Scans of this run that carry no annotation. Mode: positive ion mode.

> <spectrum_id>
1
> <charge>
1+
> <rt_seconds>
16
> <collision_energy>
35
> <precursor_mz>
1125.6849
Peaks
    865.5093;4
    995.6030;6
    996.6719;8
    1039.5951;8
    1065.7336;7
    1066.6062;66
    1067.5551;100
    1068.5071;7
    1106.6365;14
    1107.5698;33

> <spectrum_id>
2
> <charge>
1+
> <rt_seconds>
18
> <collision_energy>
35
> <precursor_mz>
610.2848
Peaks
    195.0990;15
    236.1329;7
    365.2423;12
    368.1301;9
    397.2074;74
    398.2459;18
    436.1395;12
    448.1972;100
    449.1969;21
    577.1811;18

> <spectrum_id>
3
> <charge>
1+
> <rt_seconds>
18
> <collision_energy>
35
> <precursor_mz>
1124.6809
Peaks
    864.4084;3
    994.5869;4
    995.5238;8
    1038.5452;6
    1065.5590;46
    1066.5613;100
    1067.6069;7
    1105.6250;13
    1106.5684;24

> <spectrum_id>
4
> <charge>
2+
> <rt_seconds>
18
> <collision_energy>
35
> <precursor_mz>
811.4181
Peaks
    666.0696;23
    680.0582;58
    681.0065;10
    722.9406;10
    736.6036;100
    737.4295;17
    788.1647;15
    1164.4657;16
    1165.4697;13
    1221.4972;10

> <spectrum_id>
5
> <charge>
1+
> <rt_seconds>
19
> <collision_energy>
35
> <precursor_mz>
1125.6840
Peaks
    995.4961;5
    996.4791;9
    1039.5305;6
    1065.5074;3
    1066.5779;52
    1067.5178;100
    1068.5898;6
    1106.5835;12
    1107.5938;26

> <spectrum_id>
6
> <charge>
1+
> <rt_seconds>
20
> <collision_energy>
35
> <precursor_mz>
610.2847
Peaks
    195.1496;15
    236.1465;8
    365.2504;12
    368.1930;10
    397.2307;81
    398.2063;18
    436.1483;12
    448.1886;100
    449.1993;24
    577.2397;18

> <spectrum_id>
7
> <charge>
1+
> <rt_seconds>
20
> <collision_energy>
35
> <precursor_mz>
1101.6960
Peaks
    339.2946;7
    485.2197;19
    486.3476;11
    536.2190;5
    607.1221;9
    647.2611;29
    665.1799;100
    892.2463;8
    1043.4138;26
    1083.6117;23

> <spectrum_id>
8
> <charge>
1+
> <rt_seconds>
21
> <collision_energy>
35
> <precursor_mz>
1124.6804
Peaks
    864.4716;4
    994.5028;5
    995.5403;9
    1038.5872;7
    1065.5764;39
    1066.5366;100
    1067.6431;6
    1096.5453;3
    1105.5880;8
    1106.5557;27

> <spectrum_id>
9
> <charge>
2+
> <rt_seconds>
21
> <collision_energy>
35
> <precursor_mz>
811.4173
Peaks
    666.2316;29
    680.2484;85
    681.0449;16
    723.0899;30
    736.7341;100
    737.5496;34
    788.5069;25
    1164.4633;11
    1165.5389;25
    1222.4324;14

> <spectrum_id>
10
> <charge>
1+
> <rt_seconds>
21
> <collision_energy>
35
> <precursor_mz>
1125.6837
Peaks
    865.4877;3
    995.6487;4
    996.5513;6
    1039.6497;5
    1065.7338;3
    1066.5576;36
    1067.5344;100
    1068.5939;5
    1106.5396;9
    1107.5571;30

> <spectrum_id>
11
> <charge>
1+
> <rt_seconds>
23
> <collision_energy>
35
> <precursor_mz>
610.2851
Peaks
    195.1302;16
    365.1934;12
    368.1838;9
    397.1908;80
    398.3477;19
    436.1083;13
    448.1547;100
    449.1365;30
    577.1812;17
    578.2192;8

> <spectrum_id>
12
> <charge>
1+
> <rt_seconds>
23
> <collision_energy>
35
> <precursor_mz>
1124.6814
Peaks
    864.5048;3
    994.5143;5
    995.5593;9
    1037.5308;4
    1038.5942;7
    1065.5398;60
    1066.5225;100
    1067.5381;6
    1105.5315;13
    1106.5604;27

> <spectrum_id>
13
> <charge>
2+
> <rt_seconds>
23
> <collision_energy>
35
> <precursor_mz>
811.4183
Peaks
    666.0299;20
    680.0292;63
    680.9283;12
    722.5862;17
    736.5595;100
    737.4293;14
    788.0253;15
    1065.4526;8
    1164.4766;19
    1165.4761;12

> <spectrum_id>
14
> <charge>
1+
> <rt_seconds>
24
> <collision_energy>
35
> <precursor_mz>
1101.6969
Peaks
    339.2403;5
    485.3350;14
    486.3073;8
    504.2321;6
    607.1793;12
    647.2896;26
    665.2877;100
    892.2346;6
    1043.4312;22
    1083.5479;21

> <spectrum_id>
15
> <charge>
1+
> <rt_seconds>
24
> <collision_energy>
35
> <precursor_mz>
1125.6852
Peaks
    995.4585;4
    996.4456;7
    1038.6093;3
    1039.6207;7
    1066.4714;45
    1067.5533;100
    1068.5232;6
    1097.5890;4
    1106.5864;8
    1107.5884;27

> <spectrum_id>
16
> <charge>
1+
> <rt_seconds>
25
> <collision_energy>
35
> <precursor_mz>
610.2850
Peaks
    195.1555;17
    236.2129;8
    365.2081;12
    368.1475;10
    397.2147;79
    398.2117;17
    436.2146;11
    448.1999;100
    449.1807;22
    577.2244;18

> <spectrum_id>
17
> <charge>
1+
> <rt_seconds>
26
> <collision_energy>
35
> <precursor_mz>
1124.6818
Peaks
    863.4602;4
    994.5649;8
    995.5442;8
    1037.5520;5
    1038.5151;6
    1065.5942;86
    1066.5575;100
    1067.5396;5
    1105.5303;21
    1106.5563;25

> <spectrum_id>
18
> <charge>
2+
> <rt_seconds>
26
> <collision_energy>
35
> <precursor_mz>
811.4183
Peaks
    665.8237;13
    666.5031;14
    679.8521;35
    680.4718;40
    722.6522;17
    736.5748;100
    737.4464;13
    788.5500;10
    1164.4777;19
    1165.4645;13

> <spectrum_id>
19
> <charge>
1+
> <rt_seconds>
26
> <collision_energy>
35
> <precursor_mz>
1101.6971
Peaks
    339.1205;5
    485.2626;11
    486.2153;7
    504.0981;5
    607.2039;12
    647.2589;30
    665.2369;100
    892.2673;6
    1043.3900;22
    1083.4915;20

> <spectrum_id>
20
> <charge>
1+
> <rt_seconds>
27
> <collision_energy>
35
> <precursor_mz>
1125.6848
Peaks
    996.5997;7
    1039.5236;6
    1066.6205;16
    1067.5796;100
    1068.6423;7
    1097.5911;4
    1107.4946;29

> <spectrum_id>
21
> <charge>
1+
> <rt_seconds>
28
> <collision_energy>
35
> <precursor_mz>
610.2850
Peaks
    195.1188;15
    236.1427;9
    365.1844;12
    368.1548;8
    397.1984;80
    398.2203;18
    436.2058;11
    448.2192;100
    449.2290;21
    577.2612;18

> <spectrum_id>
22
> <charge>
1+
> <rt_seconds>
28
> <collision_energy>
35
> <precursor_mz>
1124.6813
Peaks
    864.3964;4
    994.4694;8
    995.4960;8
    1037.5198;4
    1038.5570;6
    1065.5796;86
    1066.5630;100
    1067.5227;6
    1105.5724;19
    1106.5737;28

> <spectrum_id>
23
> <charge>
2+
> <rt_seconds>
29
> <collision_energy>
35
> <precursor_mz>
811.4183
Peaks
    665.8802;14
    666.5592;16
    680.0698;73
    680.9973;14
    722.5857;19
    736.5240;100
    737.4442;27
    1164.4310;20
    1165.4453;17
    1221.4326;12

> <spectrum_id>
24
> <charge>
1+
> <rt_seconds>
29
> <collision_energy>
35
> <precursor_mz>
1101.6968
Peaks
    339.1898;8
    485.3712;13
    486.2366;9
    504.1662;6
    514.3049;5
    607.2388;9
    647.3065;21
    665.2031;100
    1043.3442;22
    1083.4369;17

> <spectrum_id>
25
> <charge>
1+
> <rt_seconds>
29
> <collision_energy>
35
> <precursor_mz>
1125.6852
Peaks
    995.4319;4
    996.6038;8
    1038.5892;4
    1039.5823;5
    1066.4564;41
    1067.5249;100
    1068.4941;8
    1097.7150;4
    1106.8813;10
    1107.6694;22

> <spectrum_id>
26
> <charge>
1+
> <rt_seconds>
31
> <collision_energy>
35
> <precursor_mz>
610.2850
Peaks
    195.1414;15
    236.1922;8
    365.2485;12
    368.2324;9
    397.2382;78
    398.2601;19
    436.2009;14
    448.1372;100
    449.2537;23
    577.2501;19

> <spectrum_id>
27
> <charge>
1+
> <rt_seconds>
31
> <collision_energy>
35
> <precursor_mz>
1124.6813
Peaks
    864.4081;4
    995.5062;8
    1038.5117;7
    1065.7111;25
    1066.5615;100
    1067.6340;9
    1096.6298;3
    1105.7697;6
    1106.5825;26

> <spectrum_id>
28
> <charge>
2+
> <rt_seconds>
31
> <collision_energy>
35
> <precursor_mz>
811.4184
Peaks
    666.0836;31
    680.0522;100
    680.8312;18
    722.6470;28
    736.2809;72
    736.9899;81
    788.1243;22
    1164.4805;27
    1165.4996;21
    1221.4921;16

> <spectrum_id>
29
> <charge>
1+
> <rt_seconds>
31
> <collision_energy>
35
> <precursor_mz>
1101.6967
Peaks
    339.0551;8
    485.2432;9
    486.1286;11
    504.2861;7
    607.2118;14
    647.3165;26
    665.1865;100
    892.2899;7
    1043.2473;17
    1083.5979;20

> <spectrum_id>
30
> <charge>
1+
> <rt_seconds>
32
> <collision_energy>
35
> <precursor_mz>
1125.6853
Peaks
    865.5601;3
    996.5179;6
    1039.5737;5
    1066.6449;16
    1067.5414;100
    1068.6213;7
    1097.7700;4
    1107.6194;27

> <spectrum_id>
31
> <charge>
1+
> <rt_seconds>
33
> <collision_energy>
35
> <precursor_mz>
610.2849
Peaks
    195.2097;16
    365.2980;12
    368.1259;9
    397.2249;76
    398.2473;23
    436.1195;13
    448.1508;100
    449.1275;27
    577.2222;20
    578.2515;8

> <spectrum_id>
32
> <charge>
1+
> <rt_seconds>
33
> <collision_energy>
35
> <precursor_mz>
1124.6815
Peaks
    864.5089;3
    994.5436;7
    995.4956;7
    1037.5101;5
    1038.5845;6
    1065.5571;76
    1066.5477;100
    1067.5203;6
    1105.5974;19
    1106.5852;26

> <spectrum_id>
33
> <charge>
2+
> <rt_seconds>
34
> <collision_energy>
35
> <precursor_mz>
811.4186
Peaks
    665.8666;14
    666.5684;15
    680.0843;74
    723.0748;13
    736.5654;100
    737.4381;16
    788.0971;16
    1164.4370;21
    1165.5051;14
    1221.5177;12

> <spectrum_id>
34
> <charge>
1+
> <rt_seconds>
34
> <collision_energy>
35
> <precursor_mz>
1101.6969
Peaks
    339.1614;8
    485.3260;22
    486.1956;7
    607.2990;11
    647.4172;28
    665.2386;100
    891.4486;8
    892.1945;7
    1043.3945;26
    1083.5906;21

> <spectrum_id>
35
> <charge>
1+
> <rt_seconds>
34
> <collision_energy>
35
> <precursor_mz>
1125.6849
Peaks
    995.6323;5
    996.5402;7
    1039.6055;6
    1065.5701;4
    1066.7354;33
    1067.5645;100
    1068.5566;7
    1097.6670;3
    1106.5593;5
    1107.5968;27

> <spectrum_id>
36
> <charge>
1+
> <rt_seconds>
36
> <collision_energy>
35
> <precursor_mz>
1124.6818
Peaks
    864.3943;4
    994.5815;4
    995.5215;9
    1038.5188;7
    1065.7278;62
    1066.6013;100
    1067.6257;7
    1096.5127;4
    1105.7617;15
    1106.5936;26

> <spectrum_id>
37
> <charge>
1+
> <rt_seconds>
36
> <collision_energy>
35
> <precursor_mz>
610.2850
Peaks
    195.1043;16
    236.2535;7
    365.2389;12
    368.1620;9
    397.2407;84
    398.2466;19
    436.1324;14
    448.1948;100
    449.1749;22
    577.2555;19

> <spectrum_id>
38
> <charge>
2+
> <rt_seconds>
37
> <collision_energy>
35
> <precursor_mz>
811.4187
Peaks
    665.7626;12
    666.5166;13
    679.7144;32
    680.4200;45
    736.5321;100
    737.4323;16
    788.0419;17
    1164.4509;19
    1165.4827;14
    1221.5220;10

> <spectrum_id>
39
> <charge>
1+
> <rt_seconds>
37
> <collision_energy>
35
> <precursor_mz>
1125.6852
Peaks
    995.3452;3
    996.5620;9
    1039.5439;6
    1066.5886;33
    1067.5577;100
    1068.5730;5
    1097.6211;4
    1106.5720;7
    1107.5696;27

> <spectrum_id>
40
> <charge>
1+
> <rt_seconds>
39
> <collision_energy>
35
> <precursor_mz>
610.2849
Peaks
    195.1359;16
    236.2385;8
    365.2509;11
    368.1484;11
    397.2174;80
    398.2405;19
    436.0989;14
    448.2160;100
    449.2203;21
    577.1898;19

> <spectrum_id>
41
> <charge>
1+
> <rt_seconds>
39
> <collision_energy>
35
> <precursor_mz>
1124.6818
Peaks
    864.4370;4
    994.6337;4
    995.5652;9
    1038.5995;7
    1065.6458;45
    1066.5735;100
    1067.5428;8
    1096.5657;3
    1105.5659;9
    1106.5857;29

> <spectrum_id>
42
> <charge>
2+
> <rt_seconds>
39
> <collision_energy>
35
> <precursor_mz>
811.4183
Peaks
    666.0620;23
    680.0643;67
    680.9572;11
    722.6650;18
    736.5797;100
    737.5752;12
    788.4606;12
    1066.3931;9
    1164.4460;19
    1165.4757;15

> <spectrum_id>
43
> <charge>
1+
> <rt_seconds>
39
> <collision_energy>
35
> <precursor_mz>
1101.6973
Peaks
    339.1068;6
    485.3549;16
    514.2443;5
    607.2451;8
    647.2681;25
    664.7397;6
    665.3413;100
    891.3182;5
    1043.3569;21
    1083.5361;22

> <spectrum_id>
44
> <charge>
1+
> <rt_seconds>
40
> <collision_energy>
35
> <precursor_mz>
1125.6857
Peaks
    995.7688;3
    996.6055;6
    1039.5564;5
    1065.9413;5
    1066.7157;18
    1067.5410;100
    1068.5461;7
    1097.5955;4
    1107.5955;29

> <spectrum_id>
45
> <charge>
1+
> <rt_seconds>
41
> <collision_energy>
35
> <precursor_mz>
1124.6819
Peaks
    864.3821;4
    994.5682;4
    995.5341;9
    1038.5635;6
    1065.5726;44
    1066.5508;100
    1067.5542;6
    1096.5270;3
    1105.5892;9
    1106.5945;28

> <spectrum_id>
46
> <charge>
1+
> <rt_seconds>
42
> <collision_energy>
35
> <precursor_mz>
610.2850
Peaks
    195.1263;14
    236.1464;7
    365.2227;12
    368.1857;10
    397.2840;82
    398.2734;20
    436.1409;11
    448.1837;100
    449.2670;19
    577.2457;19

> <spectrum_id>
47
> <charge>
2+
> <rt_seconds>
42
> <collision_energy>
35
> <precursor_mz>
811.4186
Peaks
    666.0777;21
    680.0518;68
    681.0081;13
    722.2687;11
    736.5652;100
    737.4628;21
    788.1076;13
    1164.4510;15
    1165.4905;15
    1221.4695;9

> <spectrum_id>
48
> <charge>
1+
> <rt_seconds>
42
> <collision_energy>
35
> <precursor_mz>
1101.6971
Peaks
    339.0423;4
    485.2394;11
    486.2726;5
    504.1284;5
    607.3620;8
    647.2285;26
    665.2974;100
    891.3872;6
    1043.3905;17
    1083.5681;23

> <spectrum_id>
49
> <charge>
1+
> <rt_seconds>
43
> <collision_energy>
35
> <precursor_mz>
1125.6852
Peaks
    865.4529;3
    995.7385;4
    996.5748;6
    1039.6064;6
    1066.6914;36
    1067.5449;100
    1068.5781;6
    1097.5183;5
    1106.8149;6
    1107.6008;31

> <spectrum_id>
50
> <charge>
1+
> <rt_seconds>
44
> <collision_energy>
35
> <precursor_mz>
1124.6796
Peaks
    864.4805;4
    994.5625;5
    995.5237;9
    1037.4792;4
    1038.5005;7
    1065.6046;65
    1066.5614;100
    1067.5901;5
    1105.5576;14
    1106.5564;29

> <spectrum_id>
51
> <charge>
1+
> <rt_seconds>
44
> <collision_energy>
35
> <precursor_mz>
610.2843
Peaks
    195.1150;15
    365.1654;11
    368.2075;8
    397.2155;73
    398.3186;21
    436.0747;10
    448.1668;100
    449.2389;24
    577.2159;19
    578.2523;6

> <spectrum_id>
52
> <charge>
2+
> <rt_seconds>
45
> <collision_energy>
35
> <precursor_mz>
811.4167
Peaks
    666.1601;27
    680.1348;67
    681.0248;20
    723.0743;16
    736.5898;100
    737.4210;30
    788.5422;13
    793.3721;13
    1164.4561;15
    1165.5645;19

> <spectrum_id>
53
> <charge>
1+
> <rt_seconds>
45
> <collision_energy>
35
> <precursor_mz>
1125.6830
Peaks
    996.5930;8
    1039.5334;6
    1066.6526;13
    1067.5485;100
    1068.6133;7
    1107.5638;29

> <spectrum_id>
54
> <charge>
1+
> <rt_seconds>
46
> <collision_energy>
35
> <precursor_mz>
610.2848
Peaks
    195.1021;17
    236.1981;8
    365.1993;13
    368.2309;9
    397.2217;82
    398.2342;19
    436.1098;12
    448.2079;100
    449.2128;21
    577.2460;19

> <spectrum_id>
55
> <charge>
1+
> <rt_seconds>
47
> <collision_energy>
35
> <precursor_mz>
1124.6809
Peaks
    863.4105;4
    994.5015;7
    995.5532;9
    1037.5868;5
    1038.6090;7
    1065.6077;79
    1066.5582;100
    1067.5919;6
    1105.5698;17
    1106.5442;26

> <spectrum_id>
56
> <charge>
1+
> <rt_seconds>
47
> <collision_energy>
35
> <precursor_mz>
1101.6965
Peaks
    339.2202;6
    485.2876;14
    486.2226;10
    504.2249;6
    607.2529;10
    647.2583;27
    665.3030;100
    970.5166;5
    1043.3933;24
    1083.6228;25

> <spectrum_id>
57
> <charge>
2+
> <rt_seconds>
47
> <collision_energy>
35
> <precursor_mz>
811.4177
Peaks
    666.0270;21
    680.0570;69
    680.9558;11
    723.0208;12
    736.5508;100
    737.3152;17
    788.5063;10
    1164.4579;20
    1165.3937;17
    1221.4575;11

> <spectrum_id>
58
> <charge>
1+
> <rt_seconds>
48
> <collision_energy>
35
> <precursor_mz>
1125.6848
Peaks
    995.4562;4
    996.5221;9
    1039.6531;8
    1066.4921;21
    1067.5477;100
    1068.4957;8
    1097.6158;3
    1106.5836;3
    1107.6118;26

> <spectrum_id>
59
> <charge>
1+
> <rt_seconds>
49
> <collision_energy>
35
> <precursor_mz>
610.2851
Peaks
    195.1280;17
    236.1257;7
    365.1891;13
    368.1870;9
    397.2422;84
    398.2082;19
    436.0803;12
    448.1951;100
    449.2002;23
    577.2366;18

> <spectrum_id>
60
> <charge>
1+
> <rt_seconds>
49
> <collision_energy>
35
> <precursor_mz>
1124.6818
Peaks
    994.6451;4
    995.5190;8
    1038.6403;4
    1065.4971;28
    1066.5046;100
    1067.5323;9
    1096.6431;4
    1105.9592;9
    1106.6577;23

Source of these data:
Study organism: Spinacia oleracea
Instrument: LTQ-FT (Thermo Fisher Scientific)
Run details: cultivar: Nihon; treatment: UV cut film; tissue: leaf
